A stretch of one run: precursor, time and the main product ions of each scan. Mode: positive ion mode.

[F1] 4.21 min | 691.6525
|M/Z|int (%)|
|-----|-----|
|86.0962|29|
|102.0556|19|
|115.0865|20|
|155.0819|22|
|185.0324|19|
|226.1194|16|
|228.1369|19|
|251.1525|17|
|269.1617|33|
|284.1268|100|
|369.2141|28|
|380.1934|22|
|385.7070|12|
|390.2188|22|
|397.2115|66|
|398.2120|20|
|435.2725|15|
|443.2317|11|
|447.2414|30|
|447.7419|22|
|496.2295|17|
|496.2780|34|
|496.7300|18|
|497.2770|34|
|519.3124|14|
|528.2829|36|
|549.6495|22|
|549.9857|25|
|582.6732|13|
|583.0074|13|
|629.3289|15|
|646.8909|31|
|647.3962|23|
|657.3242|85|
|658.3273|35|
|662.4014|16|

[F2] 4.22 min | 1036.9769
|M/Z|int (%)|
|-----|-----|
|269.1628|6|
|284.1252|13|
|367.1393|15|
|380.1952|13|
|397.2093|9|
|398.2064|9|
|478.1716|7|
|496.1826|18|
|496.2775|8|
|497.2767|7|
|528.2834|6|
|594.1589|10|
|595.2510|14|
|625.3221|6|
|657.3236|9|
|693.2295|9|
|694.3403|6|
|770.4088|9|
|838.9319|6|
|884.4528|14|
|893.4777|10|
|895.4810|6|
|938.4973|8|
|938.9967|7|
|955.5261|17|
|956.5273|7|
|983.5220|100|
|984.5255|42|
|985.5302|14|
|987.4879|22|
|987.9867|20|
|988.4919|12|
|988.9861|6|
|991.4549|26|
|992.4547|15|
|1036.9769|50|

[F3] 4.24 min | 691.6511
|M/Z|int (%)|
|-----|-----|
|72.0805|29|
|86.0967|38|
|102.0559|32|
|115.0863|24|
|155.0815|38|
|183.1492|23|
|185.0307|25|
|226.1206|40|
|228.1337|24|
|231.1252|26|
|243.1337|22|
|251.1530|23|
|269.1600|30|
|284.1242|100|
|322.1892|27|
|355.1631|42|
|369.2163|34|
|381.1858|24|
|397.2112|64|
|398.2083|28|
|447.2410|27|
|447.7358|26|
|496.2794|22|
|497.2830|25|
|519.3162|31|
|528.2781|33|
|549.6534|36|
|549.9832|42|
|550.3186|28|
|582.6713|22|
|583.0077|26|
|646.8965|76|
|647.3906|56|
|657.3223|92|
|658.3337|36|
|662.4040|34|

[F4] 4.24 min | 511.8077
|M/Z|int (%)|
|-----|-----|
|70.0652|18|
|72.0814|10|
|86.0969|41|
|112.0868|12|
|120.0810|24|
|136.0760|55|
|185.1284|9|
|185.1656|100|
|186.1689|13|
|195.1135|7|
|213.1599|15|
|214.1578|7|
|233.1288|93|
|234.1311|17|
|235.1433|28|
|236.1452|7|
|239.1514|27|
|261.1244|47|
|262.1296|10|
|263.1398|13|
|275.1486|8|
|295.1663|13|
|297.1241|7|
|321.1550|7|
|338.1845|7|
|349.1893|11|
|360.1947|14|
|402.2152|17|
|405.7313|82|
|406.2332|39|
|406.7330|9|
|419.2399|13|
|434.2415|25|
|437.2534|13|
|451.2670|13|
|499.2680|13|

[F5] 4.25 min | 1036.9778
|M/Z|int (%)|
|-----|-----|
|129.1029|8|
|243.1465|8|
|284.1244|15|
|367.1394|18|
|380.1955|14|
|397.2105|15|
|465.1168|8|
|496.1831|17|
|496.2768|11|
|497.2780|10|
|528.2803|8|
|594.1643|10|
|595.2545|17|
|625.3206|8|
|657.3255|9|
|693.2272|9|
|694.3406|8|
|770.4077|12|
|809.9063|8|
|838.9251|11|
|884.4506|15|
|893.4844|12|
|895.4699|7|
|896.4750|7|
|938.4990|7|
|955.5278|20|
|956.5293|10|
|983.5234|100|
|984.5219|40|
|985.5265|21|
|987.4866|20|
|987.9869|20|
|988.4862|11|
|991.4579|24|
|992.4565|19|
|1036.9742|49|

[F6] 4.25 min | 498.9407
|M/Z|int (%)|
|-----|-----|
|70.0654|10|
|84.0804|7|
|86.0953|5|
|102.0545|7|
|110.0713|12|
|120.0804|100|
|121.0839|11|
|129.1019|28|
|130.0857|4|
|141.1025|16|
|169.0969|12|
|186.1248|13|
|199.1097|13|
|201.1222|4|
|217.1344|26|
|219.1493|31|
|220.1523|5|
|226.1196|7|
|227.1028|28|
|228.1074|4|
|231.1241|24|
|245.1265|8|
|247.1439|16|
|248.1520|5|
|258.1447|7|
|266.1634|6|
|276.1568|6|
|315.1652|4|
|322.1885|5|
|326.1729|11|
|333.1956|5|
|404.2534|5|
|435.2756|8|
|461.2750|9|
|462.2380|6|
|467.2603|5|

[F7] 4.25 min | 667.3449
|M/Z|int (%)|
|-----|-----|
|70.0638|5|
|86.0967|9|
|120.0801|67|
|121.0836|7|
|129.1012|8|
|141.1025|6|
|169.0959|10|
|173.1293|8|
|199.1062|11|
|201.1233|10|
|207.1104|5|
|217.1342|25|
|219.1484|62|
|227.1052|31|
|228.1075|6|
|228.1347|5|
|235.1085|6|
|244.0936|5|
|245.1281|16|
|247.1458|28|
|262.1023|5|
|270.1199|8|
|300.1872|6|
|316.1681|6|
|318.1821|6|
|326.1781|12|
|327.1751|6|
|345.1766|6|
|355.1585|5|
|374.1722|5|
|435.2770|4|
|521.2693|5|
|555.6243|5|
|622.0320|100|
|623.0356|13|
|634.3410|5|

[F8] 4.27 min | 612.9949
|M/Z|int (%)|
|-----|-----|
|70.0655|7|
|120.0810|100|
|121.0837|10|
|129.1026|18|
|141.1024|16|
|169.0981|19|
|186.1233|7|
|199.1084|16|
|217.1349|31|
|218.1375|5|
|219.1504|76|
|220.1538|12|
|227.1039|34|
|228.0508|3|
|228.1065|5|
|240.1356|6|
|245.0791|4|
|245.1292|12|
|246.1331|3|
|247.1453|34|
|248.1480|6|
|258.1458|3|
|262.1048|7|
|316.1682|5|
|318.1826|5|
|326.1732|19|
|327.1772|4|
|333.1961|4|
|374.1754|6|
|445.2494|4|
|462.2370|5|
|473.2404|4|
|489.2722|4|
|507.2695|5|
|507.6028|4|
|542.3344|4|

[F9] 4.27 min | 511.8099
|M/Z|int (%)|
|-----|-----|
|70.0656|23|
|72.0810|11|
|86.0978|52|
|87.1003|10|
|110.0704|11|
|112.0876|16|
|115.0861|19|
|120.0826|14|
|136.0761|75|
|137.0766|9|
|185.1066|11|
|185.1667|98|
|186.1710|14|
|213.1608|9|
|233.1303|100|
|234.1300|13|
|235.1451|49|
|239.1520|37|
|261.1246|74|
|262.1306|12|
|263.1417|19|
|275.1542|11|
|295.1665|18|
|321.1628|15|
|338.1863|11|
|360.1938|16|
|402.2177|23|
|405.7328|81|
|406.2333|42|
|406.7358|18|
|419.2460|23|
|434.2458|22|
|435.2672|16|
|437.2573|20|
|451.2702|18|
|499.2733|20|

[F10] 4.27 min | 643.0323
|M/Z|int (%)|
|-----|-----|
|70.0662|19|
|86.0980|19|
|120.0815|16|
|127.0865|11|
|136.0761|100|
|137.0787|11|
|150.0910|9|
|155.0836|21|
|159.0946|11|
|175.1219|12|
|180.1033|13|
|183.1490|28|
|216.1232|15|
|217.1324|13|
|244.0931|11|
|245.1302|11|
|249.1612|44|
|263.1792|20|
|266.1142|13|
|268.1697|19|
|275.1792|10|
|277.1558|12|
|283.1453|13|
|284.1407|11|
|293.1881|17|
|303.1712|13|
|339.2361|9|
|351.2032|23|
|464.7574|18|
|465.2592|10|
|471.2281|10|
|530.3432|18|
|598.3298|10|
|604.8353|9|
|613.3334|20|
|613.8494|12|

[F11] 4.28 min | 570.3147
|M/Z|int (%)|
|-----|-----|
|70.0646|8|
|72.0824|8|
|86.0967|8|
|102.0539|4|
|120.0805|100|
|121.0834|10|
|129.1028|25|
|141.1023|14|
|169.0988|26|
|186.1253|8|
|199.1096|15|
|201.1247|5|
|217.1354|37|
|218.1422|6|
|219.1504|63|
|220.1548|11|
|227.1036|26|
|240.1377|9|
|245.1302|21|
|247.1454|30|
|248.1529|5|
|258.1469|5|
|298.1671|5|
|318.1809|5|
|326.1748|11|
|360.2302|6|
|374.1804|8|
|462.2374|7|
|471.2290|6|
|489.2711|6|
|507.7811|4|
|542.3319|6|
|565.8100|6|
|567.3361|15|
|568.3508|5|
|570.3110|9|

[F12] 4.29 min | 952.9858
|M/Z|int (%)|
|-----|-----|
|86.0974|16|
|200.1416|21|
|266.1535|21|
|284.1278|78|
|298.1421|32|
|311.1762|29|
|329.1851|30|
|369.2181|19|
|397.2130|50|
|411.2289|26|
|427.1652|26|
|428.2565|27|
|496.2848|32|
|526.2348|19|
|625.3263|23|
|633.8282|26|
|634.3309|19|
|690.3728|24|
|690.8696|21|
|694.3516|33|
|770.4146|19|
|807.4375|19|
|824.4636|47|
|825.4661|22|
|838.9413|23|
|839.4406|25|
|884.4612|33|
|895.4820|27|
|895.9852|28|
|896.4851|17|
|903.9964|27|
|904.4974|27|
|922.4421|100|
|923.4457|48|
|924.4473|17|
|952.9847|77|

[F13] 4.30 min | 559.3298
|M/Z|int (%)|
|-----|-----|
|72.0816|13|
|86.0972|35|
|87.0553|8|
|120.0801|16|
|129.1001|6|
|175.1202|9|
|183.1163|8|
|185.1669|100|
|186.1701|13|
|200.1414|17|
|211.1103|6|
|213.1615|33|
|216.1004|19|
|219.1525|9|
|226.0849|12|
|228.1362|23|
|244.0956|45|
|245.0992|7|
|253.1671|12|
|288.2083|7|
|305.1642|22|
|322.1909|26|
|323.1971|6|
|327.2082|8|
|339.1697|5|
|341.1124|7|
|357.1819|10|
|358.1402|28|
|358.1848|6|
|359.1447|6|
|409.1731|6|
|435.2765|29|
|436.2811|6|
|453.2484|7|
|471.2253|15|
|548.3578|15|

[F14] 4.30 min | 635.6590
|M/Z|int (%)|
|-----|-----|
|72.0807|11|
|86.0972|28|
|102.0550|10|
|155.0824|31|
|155.1199|13|
|183.1152|10|
|185.1676|7|
|199.0748|11|
|200.1423|12|
|213.1604|7|
|217.1346|8|
|227.1057|9|
|228.1373|11|
|256.1316|14|
|266.1538|18|
|284.1282|100|
|285.1289|18|
|298.1442|11|
|300.1590|7|
|329.1854|11|
|369.2175|25|
|381.2148|10|
|383.2322|9|
|385.7120|9|
|390.2234|27|
|390.7177|10|
|397.2134|60|
|398.2188|10|
|399.2303|12|
|428.2593|8|
|442.7347|13|
|492.2696|12|
|496.2852|23|
|528.2876|34|
|625.3268|7|
|629.3376|14|

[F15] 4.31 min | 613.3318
|M/Z|int (%)|
|-----|-----|
|70.0653|5|
|120.0813|100|
|121.0858|9|
|129.1042|17|
|136.0766|6|
|141.1045|11|
|169.0990|19|
|186.1255|9|
|198.1348|4|
|199.1100|25|
|201.1251|12|
|216.1322|5|
|217.1353|37|
|218.1382|5|
|219.1521|76|
|220.1550|18|
|227.1048|42|
|228.1111|6|
|240.1374|6|
|245.0788|6|
|245.1308|13|
|247.1467|50|
|248.1463|6|
|262.1082|8|
|298.1776|5|
|315.1664|5|
|316.1696|9|
|318.1848|8|
|326.1748|14|
|331.1700|4|
|333.2040|6|
|355.1652|5|
|374.1768|5|
|463.2459|4|
|473.2538|7|
|489.2714|5|

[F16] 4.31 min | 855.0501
|M/Z|int (%)|
|-----|-----|
|86.0972|20|
|110.0725|13|
|120.0818|20|
|129.1010|11|
|136.0771|100|
|137.0803|7|
|157.1342|15|
|183.1498|7|
|185.1306|16|
|207.1140|11|
|211.1450|6|
|215.1380|8|
|227.1042|15|
|229.1043|10|
|243.1127|7|
|251.1511|7|
|274.0971|9|
|283.1485|30|
|284.1281|10|
|311.1444|17|
|348.1953|19|
|355.2011|21|
|372.1632|7|
|382.1841|7|
|415.2424|8|
|467.2751|9|
|495.2585|9|
|518.2675|8|
|576.2876|9|
|630.3374|9|
|631.3136|7|
|657.3323|7|
|658.3317|8|
|746.3851|8|
|807.0272|7|
|851.9253|6|

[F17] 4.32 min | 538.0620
|M/Z|int (%)|
|-----|-----|
|84.0442|17|
|86.0968|68|
|102.0560|22|
|110.0717|40|
|115.0874|26|
|129.1028|23|
|155.0928|17|
|175.1206|23|
|186.0900|16|
|198.1248|17|
|200.1432|19|
|201.1248|16|
|226.0855|20|
|226.1207|47|
|231.1265|22|
|244.0990|19|
|253.1684|26|
|263.1430|17|
|266.1316|21|
|288.2064|29|
|305.1675|38|
|322.1932|34|
|355.1658|46|
|373.7412|15|
|387.7374|14|
|388.2474|14|
|396.2520|24|
|408.2440|15|
|435.2788|100|
|436.2395|27|
|436.2774|34|
|437.7753|16|
|451.7687|24|
|454.2401|21|
|516.2928|61|
|516.7945|38|

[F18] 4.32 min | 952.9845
|M/Z|int (%)|
|-----|-----|
|86.0970|17|
|200.1419|37|
|266.1527|19|
|274.0969|32|
|284.1273|86|
|298.1420|29|
|311.1754|38|
|329.1860|34|
|397.2128|43|
|411.2264|24|
|427.1640|24|
|428.2586|25|
|492.2689|18|
|496.2838|38|
|526.2367|23|
|625.3247|29|
|633.8306|28|
|657.3306|17|
|690.3730|30|
|690.8754|18|
|694.3475|28|
|695.3535|18|
|770.4165|26|
|807.4327|18|
|824.4620|55|
|825.4643|21|
|838.9430|25|
|839.4449|25|
|884.4557|32|
|895.9859|27|
|903.9957|28|
|904.4976|24|
|904.9988|20|
|922.4418|100|
|923.4448|49|
|952.9857|61|

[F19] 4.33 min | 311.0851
|M/Z|int (%)|
|-----|-----|
|92.0502|17|
|108.0452|33|
|141.0549|3|
|154.0620|11|
|155.0692|7|
|156.0125|42|
|156.0782|100|
|157.0807|5|
|173.0597|8|
|218.0251|10|
|230.0824|5|
|245.1060|14|
|311.0846|22|

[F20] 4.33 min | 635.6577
|M/Z|int (%)|
|-----|-----|
|70.0654|8|
|86.0967|18|
|87.1040|6|
|102.0555|7|
|103.0575|6|
|110.0724|8|
|120.0813|100|
|121.0836|7|
|129.1037|17|
|141.1031|15|
|155.0839|9|
|169.1024|10|
|186.1244|8|
|188.0753|6|
|199.1106|20|
|200.1399|7|
|217.1363|28|
|218.1395|9|
|219.1527|54|
|220.1531|9|
|226.1209|7|
|227.1052|39|
|228.1094|8|
|245.1335|11|
|247.1451|16|
|284.1262|25|
|318.1812|6|
|326.1739|14|
|369.2177|12|
|374.1750|19|
|390.7186|6|
|397.2158|11|
|473.2509|8|
|491.2566|10|
|529.2866|10|
|629.3378|11|

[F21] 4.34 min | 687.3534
|M/Z|int (%)|
|-----|-----|
|70.0653|6|
|120.0814|100|
|121.0854|7|
|129.1030|24|
|141.1029|20|
|169.0994|27|
|183.1532|6|
|186.1271|6|
|199.1090|18|
|201.1234|9|
|216.0983|5|
|217.1363|33|
|218.1353|6|
|219.1520|82|
|220.1553|8|
|227.1069|33|
|228.1052|6|
|244.0956|9|
|245.1326|12|
|246.1339|5|
|247.1476|42|
|248.1501|6|
|273.1232|12|
|316.1686|6|
|318.1843|6|
|326.1727|18|
|355.1651|7|
|374.1794|6|
|549.6511|7|
|549.9781|6|
|582.6701|5|
|632.8984|5|
|633.4020|6|
|646.8934|10|
|647.3963|7|
|662.4083|6|

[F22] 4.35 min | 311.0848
|M/Z|int (%)|
|-----|-----|
|92.0503|17|
|108.0454|36|
|110.0602|3|
|125.0598|3|
|127.0514|4|
|141.0541|4|
|154.0630|12|
|155.0699|8|
|156.0123|37|
|156.0780|100|
|157.0820|7|
|173.0599|9|
|218.0250|8|
|230.0813|5|
|245.1052|13|
|311.0846|19|

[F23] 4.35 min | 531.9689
|M/Z|int (%)|
|-----|-----|
|70.0667|11|
|72.0818|6|
|84.0807|6|
|120.0815|100|
|121.0841|10|
|129.1034|36|
|141.1035|19|
|169.0979|18|
|183.1167|4|
|186.1241|10|
|199.1082|11|
|217.1359|41|
|218.1366|6|
|219.1515|69|
|220.1546|16|
|227.1052|27|
|228.1084|4|
|240.1381|14|
|245.1322|14|
|246.1318|4|
|246.1836|8|
|247.1469|28|
|258.1490|4|
|315.1727|7|
|318.1815|4|
|326.1756|16|
|333.1992|4|
|374.1793|7|
|375.2262|3|
|445.2521|4|
|458.7705|4|
|462.2375|8|
|463.2457|4|
|503.3413|5|
|516.7975|13|
|517.3022|9|

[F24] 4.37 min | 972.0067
|M/Z|int (%)|
|-----|-----|
|86.0978|2|
|136.0754|2|
|183.1509|16|
|184.1094|2|
|204.0873|2|
|205.0993|4|
|211.1461|21|
|212.1048|10|
|212.1497|3|
|274.0957|3|
|309.1604|3|
|318.1845|5|
|325.1909|12|
|415.2392|40|
|416.2421|10|
|422.2468|6|
|507.3370|3|
|535.3307|5|
|536.3316|2|
|546.2819|5|
|764.3843|2|
|764.8881|2|
|809.4095|5|
|809.9167|3|
|810.4141|2|
|812.9174|2|
|869.4591|5|
|869.9570|5|
|870.4547|3|
|914.9595|5|
|915.4592|4|
|915.9698|3|
|962.5023|2|
|963.0018|2|
|963.5017|2|
|972.0047|100|

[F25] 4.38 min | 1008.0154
|M/Z|int (%)|
|-----|-----|
|183.1510|9|
|205.0994|3|
|211.1459|15|
|212.1051|6|
|212.1482|1|
|309.1599|2|
|318.1841|4|
|325.1914|9|
|326.1940|2|
|415.2401|33|
|416.2427|7|
|422.2444|3|
|507.3343|2|
|535.3301|5|
|536.3343|1|
|546.2814|3|
|592.3552|1|
|734.8783|1|
|791.8934|2|
|800.3980|2|
|800.9003|2|
|845.4243|4|
|845.9227|3|
|846.4282|2|
|848.9246|1|
|849.4274|1|
|902.4437|1|
|905.4694|4|
|905.9687|4|
|906.4714|2|
|950.9688|4|
|951.4725|4|
|951.9714|2|
|999.0083|2|
|999.5060|2|
|1008.0164|100|

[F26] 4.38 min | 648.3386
|M/Z|int (%)|
|-----|-----|
|70.0665|8|
|86.0979|7|
|104.0535|4|
|120.0818|16|
|129.1028|6|
|141.1042|4|
|146.0619|6|
|157.0977|19|
|159.0926|13|
|169.0973|3|
|183.1509|100|
|184.1127|4|
|184.1549|12|
|186.1273|5|
|188.0724|65|
|189.0759|9|
|205.1006|62|
|206.1022|6|
|211.1466|81|
|212.1057|17|
|212.1492|11|
|217.1350|4|
|219.1510|15|
|227.1064|5|
|233.0977|18|
|247.1430|5|
|318.1844|38|
|319.1896|5|
|325.1897|8|
|330.1501|10|
|415.2389|95|
|416.2432|21|
|422.2448|6|
|443.2350|5|
|535.3235|3|
|546.2759|3|

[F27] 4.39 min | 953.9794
|M/Z|int (%)|
|-----|-----|
|86.0966|12|
|126.0562|23|
|136.0762|16|
|167.0368|21|
|201.1247|24|
|204.0887|49|
|229.1204|12|
|256.0855|17|
|274.0951|100|
|275.0980|13|
|284.1270|34|
|292.1045|36|
|298.1418|15|
|299.1052|17|
|312.1583|40|
|330.1730|27|
|397.2132|27|
|428.1472|33|
|429.2372|21|
|495.1877|16|
|496.2831|24|
|527.2225|30|
|528.2814|12|
|625.3269|16|
|633.8339|13|
|694.3513|15|
|739.9044|12|
|825.4514|44|
|826.4531|19|
|884.4594|21|
|904.4943|20|
|904.9864|16|
|905.4851|16|
|923.4265|76|
|924.4286|35|
|953.9766|40|

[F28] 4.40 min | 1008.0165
|M/Z|int (%)|
|-----|-----|
|70.0658|2|
|183.1508|16|
|205.0989|3|
|211.1462|23|
|212.1050|12|
|212.1502|2|
|274.0947|2|
|309.1607|3|
|318.1854|6|
|325.1904|13|
|326.1917|3|
|394.2487|2|
|405.2195|2|
|415.2394|46|
|416.2410|10|
|422.2458|6|
|507.3366|4|
|535.3304|7|
|536.3345|3|
|546.2832|5|
|592.3503|2|
|734.8727|2|
|800.3961|3|
|800.9014|2|
|845.4229|4|
|845.9266|4|
|902.4429|2|
|905.4679|5|
|905.9700|5|
|906.4730|3|
|950.9691|5|
|951.4734|4|
|951.9735|2|
|999.0032|2|
|999.5079|2|
|1008.0153|100|

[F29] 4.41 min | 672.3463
|M/Z|int (%)|
|-----|-----|
|70.0664|6|
|84.0808|3|
|86.0963|4|
|104.0551|4|
|129.1035|11|
|132.0818|4|
|144.0834|4|
|146.0605|17|
|159.0928|16|
|167.0838|5|
|183.1510|28|
|184.1120|5|
|188.0724|100|
|189.0749|16|
|203.1071|3|
|205.0999|35|
|206.1011|6|
|211.1455|21|
|212.1053|27|
|308.1652|4|
|309.1592|7|
|318.1827|6|
|325.1911|15|
|377.2212|4|
|415.2398|10|
|416.2441|4|
|422.2458|6|
|462.2390|4|
|535.3303|6|

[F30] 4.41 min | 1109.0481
|M/Z|int (%)|
|-----|-----|
|183.1507|16|
|184.1095|5|
|186.0787|4|
|204.0888|9|
|205.0976|5|
|211.1464|25|
|212.1049|39|
|274.0956|18|
|292.1063|8|
|309.1595|5|
|316.1538|9|
|318.1853|8|
|394.2516|4|
|413.2071|6|
|415.2396|100|
|416.2427|23|
|417.2449|4|
|422.2450|13|
|527.2543|11|
|546.2820|11|
|624.3090|5|
|737.3929|9|
|738.3952|4|
|845.4202|11|
|845.9221|9|
|846.4214|6|
|950.9703|44|
|951.4726|41|
|951.9720|21|
|952.4740|10|
|952.9788|4|
|1006.4990|6|
|1007.0026|5|
|1007.5081|7|
|1008.0129|5|
|1109.0476|87|

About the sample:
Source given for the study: food metagenome
Mass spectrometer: maXis
Method: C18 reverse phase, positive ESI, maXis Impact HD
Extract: ethanol-water
Material: food
Title: GFOP - Food - Plate1-26;28
Repository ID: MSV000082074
